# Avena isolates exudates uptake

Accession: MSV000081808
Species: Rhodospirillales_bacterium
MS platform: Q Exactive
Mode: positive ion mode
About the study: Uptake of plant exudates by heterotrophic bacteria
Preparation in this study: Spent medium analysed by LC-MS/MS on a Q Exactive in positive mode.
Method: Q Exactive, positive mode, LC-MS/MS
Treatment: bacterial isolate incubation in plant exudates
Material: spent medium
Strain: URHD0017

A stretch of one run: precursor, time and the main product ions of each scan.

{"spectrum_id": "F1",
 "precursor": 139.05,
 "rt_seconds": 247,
 "mz_array": [65.9923, 83.0617, 83.0865, 94.0297, 111.0560, 112.0401, 121.0402, 133.9042, 139.0507],
 "intensity_array": [4, 7, 20, 43, 51, 23, 67, 4, 100]}

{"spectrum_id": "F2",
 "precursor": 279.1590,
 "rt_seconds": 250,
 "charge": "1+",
 "mz_array": [57.0459, 57.0710, 86.0972, 149.0239, 150.0282, 167.0354, 223.9761, 241.9891, 256.0041, 257.7286, 271.0132],
 "intensity_array": [2, 9, 5, 100, 3, 7, 3, 4, 17, 2, 3]}

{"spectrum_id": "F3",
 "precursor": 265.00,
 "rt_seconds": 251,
 "mz_array": [196.9663, 223.9775, 237.9934, 241.9882, 256.0038],
 "intensity_array": [2, 41, 2, 100, 34]}

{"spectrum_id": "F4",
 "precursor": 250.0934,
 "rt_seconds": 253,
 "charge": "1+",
 "mz_array": [59.0504, 98.9850, 135.0559, 148.0630, 174.9931, 223.9772, 232.0839, 233.0871, 241.9883, 250.0945],
 "intensity_array": [2, 22, 6, 2, 3, 18, 90, 7, 36, 100]}

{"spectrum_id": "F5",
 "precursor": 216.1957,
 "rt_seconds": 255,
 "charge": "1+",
 "mz_array": [76.0767, 85.0658, 116.1077, 117.1110, 123.1176, 155.0708, 160.1334, 173.0816, 216.1967],
 "intensity_array": [11, 1, 21, 1, 1, 1, 1, 1, 100]}

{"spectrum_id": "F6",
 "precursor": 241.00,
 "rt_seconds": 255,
 "mz_array": [111.0456, 150.0563, 213.9932, 223.9775, 232.0040],
 "intensity_array": [3, 3, 100, 52, 64]}

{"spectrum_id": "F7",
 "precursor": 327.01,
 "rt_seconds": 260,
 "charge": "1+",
 "mz_array": [80.8843, 98.9851, 174.9931, 212.8770, 251.0009],
 "intensity_array": [3, 100, 53, 4, 23]}

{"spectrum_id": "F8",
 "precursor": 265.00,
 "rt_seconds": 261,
 "mz_array": [223.9778, 237.9923, 241.9884, 256.0041],
 "intensity_array": [42, 2, 100, 34]}

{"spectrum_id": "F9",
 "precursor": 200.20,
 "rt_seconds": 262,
 "mz_array": [69.0710, 74.0975, 75.1006, 100.0766, 111.1168, 154.0871, 200.2016],
 "intensity_array": [2, 47, 2, 16, 2, 2, 100]}

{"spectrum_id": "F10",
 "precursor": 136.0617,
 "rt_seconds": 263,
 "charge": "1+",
 "mz_array": [73.0657, 94.0661, 136.0624],
 "intensity_array": [1, 1, 100]}

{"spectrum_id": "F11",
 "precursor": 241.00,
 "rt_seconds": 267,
 "mz_array": [73.0294, 78.0713, 137.8813, 213.9931, 223.9780, 232.0038],
 "intensity_array": [8, 4, 3, 100, 54, 71]}

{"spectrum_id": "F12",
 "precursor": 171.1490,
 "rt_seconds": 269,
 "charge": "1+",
 "mz_array": [72.0454, 83.0866, 89.0718, 111.0560, 171.1498],
 "intensity_array": [23, 6, 51, 1, 100]}

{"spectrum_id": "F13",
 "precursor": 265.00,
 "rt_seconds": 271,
 "mz_array": [223.9777, 237.9949, 241.9884, 256.0040],
 "intensity_array": [40, 2, 100, 38]}

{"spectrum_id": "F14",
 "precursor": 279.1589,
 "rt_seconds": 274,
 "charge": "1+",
 "mz_array": [57.0458, 57.0710, 71.0866, 114.0556, 144.0659, 149.0240, 150.0280, 167.0343, 196.9665, 223.9774, 241.9881, 250.9888, 256.0049, 271.0157],
 "intensity_array": [13, 12, 4, 3, 3, 100, 3, 11, 3, 5, 16, 5, 18, 9]}

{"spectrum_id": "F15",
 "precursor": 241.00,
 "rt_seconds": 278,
 "mz_array": [52.9797, 60.0455, 61.0443, 103.0759, 134.0595, 213.9933, 223.9771, 232.0037],
 "intensity_array": [3, 4, 4, 5, 5, 100, 51, 59]}

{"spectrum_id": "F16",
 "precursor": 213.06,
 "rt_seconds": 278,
 "mz_array": [88.0767, 153.0274, 196.0346, 213.0600],
 "intensity_array": [27, 47, 12, 100]}

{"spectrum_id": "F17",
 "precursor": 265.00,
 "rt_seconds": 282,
 "mz_array": [196.9670, 223.9776, 237.9942, 241.9883, 256.0039],
 "intensity_array": [2, 42, 2, 100, 38]}

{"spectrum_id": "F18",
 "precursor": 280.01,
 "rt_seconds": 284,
 "mz_array": [55.0302, 57.0458, 57.0712, 72.0260, 149.0239, 150.0271, 167.0346, 223.9776, 241.9882, 250.9876, 256.0039, 271.0146],
 "intensity_array": [6, 22, 3, 3, 100, 14, 13, 16, 35, 7, 7, 22]}

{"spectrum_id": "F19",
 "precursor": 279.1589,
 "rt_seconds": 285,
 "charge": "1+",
 "mz_array": [57.0458, 57.0709, 71.0866, 149.0238, 150.0270, 167.0349, 196.9660, 213.1768, 223.9770, 241.9881, 250.9881, 256.0043, 271.0140],
 "intensity_array": [17, 11, 2, 100, 4, 9, 2, 2, 3, 14, 10, 24, 11]}

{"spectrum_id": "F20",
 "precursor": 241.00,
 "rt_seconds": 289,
 "mz_array": [60.0455, 91.8926, 143.1642, 213.9934, 223.9783, 232.0039],
 "intensity_array": [6, 5, 5, 100, 60, 61]}

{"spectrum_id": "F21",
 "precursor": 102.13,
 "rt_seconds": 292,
 "mz_array": [58.0663, 59.0614, 60.0455, 60.0584, 60.0648, 74.0974, 84.0815, 102.1285],
 "intensity_array": [3, 100, 6, 2, 7, 5, 3, 44]}

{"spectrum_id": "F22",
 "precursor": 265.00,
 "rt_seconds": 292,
 "mz_array": [196.9668, 223.9776, 237.9943, 241.9883, 256.0039],
 "intensity_array": [2, 42, 2, 100, 40]}

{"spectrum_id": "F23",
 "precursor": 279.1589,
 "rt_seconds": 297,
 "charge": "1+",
 "mz_array": [57.0458, 57.0710, 71.0867, 149.0239, 150.0273, 167.0345, 212.8775, 223.9772, 241.9886, 250.9890, 256.0033, 271.0153],
 "intensity_array": [10, 8, 2, 100, 2, 9, 2, 4, 12, 3, 12, 12]}

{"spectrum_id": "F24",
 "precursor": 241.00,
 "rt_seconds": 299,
 "mz_array": [60.0455, 121.0293, 146.9527, 165.0552, 166.0576, 204.0654, 213.9931, 222.0768, 223.0810, 223.9775, 232.0034],
 "intensity_array": [10, 7, 6, 36, 7, 8, 100, 75, 7, 46, 82]}

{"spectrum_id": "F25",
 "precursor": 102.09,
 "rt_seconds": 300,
 "mz_array": [58.0663, 59.0615, 60.0455, 60.0585, 60.0648, 74.0974, 84.0817, 102.0922],
 "intensity_array": [10, 100, 6, 2, 6, 6, 24, 41]}

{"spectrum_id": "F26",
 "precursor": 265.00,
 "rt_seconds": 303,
 "mz_array": [196.9672, 223.9776, 241.9881, 256.0039],
 "intensity_array": [3, 40, 100, 43]}

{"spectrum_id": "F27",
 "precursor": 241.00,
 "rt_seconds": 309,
 "mz_array": [60.0454, 95.0883, 121.0293, 165.0551, 200.2001, 213.9931, 222.0764, 223.0791, 223.9780, 232.0042],
 "intensity_array": [12, 5, 12, 31, 6, 100, 70, 9, 41, 60]}

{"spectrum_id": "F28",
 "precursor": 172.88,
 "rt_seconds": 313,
 "mz_array": [72.0453, 89.0717, 101.0608, 111.0451, 113.0246, 114.1287, 155.0707, 162.0557, 164.1241],
 "intensity_array": [55, 63, 48, 100, 66, 66, 60, 58, 62]}

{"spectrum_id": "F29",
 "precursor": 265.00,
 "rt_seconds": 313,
 "mz_array": [223.9776, 241.9881, 256.0038],
 "intensity_array": [40, 100, 34]}

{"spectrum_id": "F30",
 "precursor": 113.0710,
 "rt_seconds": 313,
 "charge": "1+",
 "mz_array": [68.0505, 69.0344, 69.0708, 71.0614, 72.0453, 95.0611, 96.0690, 97.0662, 113.0716],
 "intensity_array": [5, 2, 2, 61, 2, 13, 41, 1, 100]}

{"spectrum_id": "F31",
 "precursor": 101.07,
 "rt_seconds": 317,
 "mz_array": [58.0663, 59.0615, 60.0455, 84.0817, 101.0717],
 "intensity_array": [5, 100, 5, 15, 5]}

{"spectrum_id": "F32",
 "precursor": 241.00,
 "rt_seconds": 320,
 "mz_array": [60.0454, 69.0345, 71.0992, 91.1052, 109.0644, 136.1550, 196.9664, 213.9934, 215.1304, 222.0760, 222.1142, 223.9778, 232.0035],
 "intensity_array": [13, 4, 3, 3, 3, 3, 4, 100, 3, 5, 3, 69, 65]}

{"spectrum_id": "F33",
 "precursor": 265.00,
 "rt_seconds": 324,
 "mz_array": [196.9663, 223.9775, 237.9932, 241.9881, 256.0038],
 "intensity_array": [3, 47, 2, 100, 33]}

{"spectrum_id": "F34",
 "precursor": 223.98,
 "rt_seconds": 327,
 "mz_array": [85.0294, 115.0395, 149.0243, 151.0396, 161.0454, 177.0747, 178.0504, 196.9666, 223.9781],
 "intensity_array": [5, 7, 7, 7, 23, 7, 100, 23, 41]}

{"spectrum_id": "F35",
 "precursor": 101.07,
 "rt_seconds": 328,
 "mz_array": [58.0662, 59.0615, 60.0455, 74.0975, 84.0817, 101.0718],
 "intensity_array": [3, 100, 6, 2, 11, 6]}

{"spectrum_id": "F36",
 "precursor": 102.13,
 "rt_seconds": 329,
 "mz_array": [56.0506, 58.0662, 59.0615, 60.0454, 60.0585, 60.0647, 74.0611, 74.0975, 84.0817, 85.0851, 102.1285],
 "intensity_array": [2, 17, 100, 6, 2, 6, 2, 11, 40, 2, 87]}

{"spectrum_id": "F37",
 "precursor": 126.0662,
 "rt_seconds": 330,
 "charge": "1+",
 "mz_array": [70.0298, 81.0344, 81.0457, 83.0613, 84.0454, 108.0564, 109.0404, 109.0767, 126.0668],
 "intensity_array": [1, 1, 1, 2, 4, 1, 3, 1, 100]}

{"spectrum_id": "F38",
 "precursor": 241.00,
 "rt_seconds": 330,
 "mz_array": [60.0455, 73.0291, 97.0288, 196.9670, 213.9933, 223.9777, 231.9822, 232.0040],
 "intensity_array": [4, 3, 2, 4, 100, 57, 3, 69]}

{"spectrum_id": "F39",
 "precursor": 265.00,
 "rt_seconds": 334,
 "mz_array": [196.9667, 223.9775, 241.9881, 256.0038],
 "intensity_array": [3, 59, 100, 32]}

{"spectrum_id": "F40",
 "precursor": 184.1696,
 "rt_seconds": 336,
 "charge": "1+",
 "mz_array": [72.0454, 102.0921, 103.0952, 128.1076, 184.1702],
 "intensity_array": [3, 100, 3, 33, 34]}
